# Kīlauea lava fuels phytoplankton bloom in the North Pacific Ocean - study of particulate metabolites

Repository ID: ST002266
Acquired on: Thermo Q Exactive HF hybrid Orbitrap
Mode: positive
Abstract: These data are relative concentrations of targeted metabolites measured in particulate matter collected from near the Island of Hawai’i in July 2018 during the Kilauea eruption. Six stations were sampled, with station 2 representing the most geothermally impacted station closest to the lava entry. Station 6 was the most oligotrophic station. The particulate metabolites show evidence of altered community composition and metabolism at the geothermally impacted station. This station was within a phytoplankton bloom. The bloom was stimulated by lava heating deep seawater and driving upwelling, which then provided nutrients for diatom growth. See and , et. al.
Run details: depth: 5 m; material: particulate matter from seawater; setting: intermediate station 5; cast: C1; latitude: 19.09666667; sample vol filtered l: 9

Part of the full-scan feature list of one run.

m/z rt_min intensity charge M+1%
202.1438 5.31 1.3e5 - -
111.0920 5.31 1.1e5 - -
156.1383 5.31 4.3e4 - -
247.2016 5.31 3.8e4 - -
111.0205 5.31 5.7e5 - -
184.1332 5.31 1.8e5 - -
385.2408 5.33 3.9e4 - -
99.0140 5.33 3.4e4 - -
180.5741 5.33 3.3e4 - -
149.0597 5.34 2.8e5 1 11
150.0852 5.34 2.4e5 - -
211.0965 5.34 9.1e4 - -
190.9826 5.34 4.0e4 - -
233.0784 5.35 1.7e5 1 12
105.0339 5.36 5.8e4 - -
95.0496 5.36 7.7e5 - -
111.5221 5.36 5.8e4 - -
156.9906 5.37 2.4e5 - -
144.0429 5.37 9.6e4 - -
102.0421 5.37 4.0e4 - -
357.2358 5.38 3.7e4 - -
472.2543 5.39 1.0e5 1 33
233.9666 5.39 5.8e4 - -
141.9835 5.40 6.3e4 - -
190.9793 5.40 4.5e4 - -
111.0206 5.40 6.1e5 - -
167.9820 5.40 4.3e4 - -
464.2350 5.40 3.9e4 - -
463.2297 5.41 7.2e4 - -
180.5746 5.41 4.1e4 - -
199.9966 5.41 3.4e4 - -
156.9906 5.41 2.7e5 - -
94.5460 5.41 1.8e5 - -
151.0915 5.41 8.3e4 - -
141.9834 5.42 6.0e4 - -
102.0258 5.43 4.3e4 - -
137.0597 5.43 3.4e4 - -
373.2335 5.44 3.3e4 - -
149.0233 5.44 2.5e5 - -
124.0426 5.44 1.8e5 - -
141.9832 5.44 4.6e4 - -
147.0663 5.44 4.1e4 - -
111.5221 5.45 6.3e4 - -
180.5437 5.45 4.0e4 - -
186.1489 5.45 3.9e4 - -
281.1747 5.46 5.3e4 - -
99.0141 5.46 3.4e4 - -
120.0238 5.46 2.1e5 - -
101.9846 5.47 9.7e4 - -
111.5380 5.47 4.8e4 - -
188.5634 5.48 1.9e5 - -
299.1618 5.49 8.3e4 - -
363.2278 5.49 5.8e4 - -
111.5221 5.49 6.4e4 - -
227.9827 5.50 1.9e5 - -
102.0427 5.52 4.2e4 - -
99.0140 5.52 3.7e4 - -
149.0233 5.53 2.4e5 - -
111.5220 5.53 5.5e4 - -
214.9861 5.53 3.9e4 - -
120.0238 5.54 2.1e5 - -
156.9906 5.56 2.3e5 - -
157.9873 5.57 3.5e4 - -
188.5634 5.58 2.0e5 - -
369.2021 5.58 7.1e4 - -
222.6057 5.58 5.4e4 - -
149.0233 5.59 2.4e5 - -
386.2386 5.59 3.4e4 - -
111.5222 5.60 5.7e4 - -
270.9453 5.60 4.4e4 - -
340.1644 5.61 3.9e4 - -
111.0205 5.62 6.1e5 - -
120.0238 5.62 1.8e5 - -
215.1278 5.62 4.1e4 - -
156.9906 5.63 2.4e5 - -
339.1580 5.63 8.2e4 - -
296.1411 5.63 6.2e4 - -
172.9959 5.63 3.6e4 - -
156.9906 5.64 2.5e5 - -
182.1540 5.64 6.3e4 - -
95.0496 5.66 5.6e5 - -
249.0951 5.67 8.8e4 - -
188.5634 5.67 2.1e5 - -
102.0917 5.68 8.1e4 - -
456.2593 5.68 6.3e4 - -
192.9763 5.68 3.4e4 - -
197.0200 5.68 3.4e4 - -
453.3436 5.69 3.8e4 - -
156.9906 5.69 2.5e5 - -
122.0095 5.69 4.8e4 - -
428.2280 5.69 4.3e4 - -
150.1026 5.69 4.3e4 - -
188.5633 5.70 1.9e5 - -
175.0358 5.70 1.3e5 - -
371.2251 5.70 6.9e4 - -
183.9885 5.70 5.9e4 - -
95.0496 5.70 5.4e5 - -
191.0307 5.70 7.5e4 - -
141.9835 5.71 5.4e4 - -
188.5633 5.72 1.9e5 - -
